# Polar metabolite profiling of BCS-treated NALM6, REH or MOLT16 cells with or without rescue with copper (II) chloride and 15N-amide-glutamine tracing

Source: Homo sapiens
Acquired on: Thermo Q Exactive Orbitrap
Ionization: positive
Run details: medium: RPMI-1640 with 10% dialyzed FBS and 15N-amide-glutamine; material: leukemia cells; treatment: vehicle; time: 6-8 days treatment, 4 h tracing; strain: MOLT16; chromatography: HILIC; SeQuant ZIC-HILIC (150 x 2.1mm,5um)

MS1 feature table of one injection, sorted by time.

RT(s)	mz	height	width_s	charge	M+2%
520	99.068	3.1e5	13	-	-
522	292.113	6.0e5	7	-	-
522	364.097	4.6e5	7	-	-
522	382.077	4.4e5	7	-	-
522	191.103	4.3e5	6	-	-
522	173.092	3.7e5	7	-	-
522	161.092	2.6e5	12	-	-
522	236.014	2.1e5	6	-	-
522	411.120	1.7e5	6	-	-
522	405.113	1.6e5	18	-	-
522	150.066	1.3e5	13	-	-
522	104.106	9.2e4	7	-	-
522	126.087	8.8e4	6	-	-
523	412.116	6.5e5	9	-	-
523	362.082	6.0e5	10	-	-
523	136.087	5.9e5	13	-	-
523	355.067	3.8e5	10	-	-
523	186.059	3.6e5	9	-	-
523	255.058	3.6e5	6	-	-
523	197.056	3.2e5	12	-	-
523	139.123	3.2e5	28	-	-
523	180.113	2.8e5	15	-	-
523	322.123	2.2e5	10	-	-
523	204.064	1.7e5	7	-	-
523	294.108	1.7e5	7	-	-
523	113.035	1.5e5	15	-	-
523	164.082	1.4e5	25	-	-
523	111.019	1.4e5	6	-	-
523	191.129	1.4e5	41	-	-
523	208.156	1.4e5	22	-	-
523	138.055	1.3e5	25	-	-
523	254.095	1.3e5	4	-	-
523	185.140	1.3e5	31	-	-
523	170.045	1.2e5	13	-	-
523	393.101	1.2e5	9	-	-
523	80.050	9.9e4	13	-	-
523	231.135	9.3e4	7	-	-
523	237.163	9.2e4	18	-	-
523	163.133	9.2e4	32	-	-
525	125.000	9.0e5	7	-	-
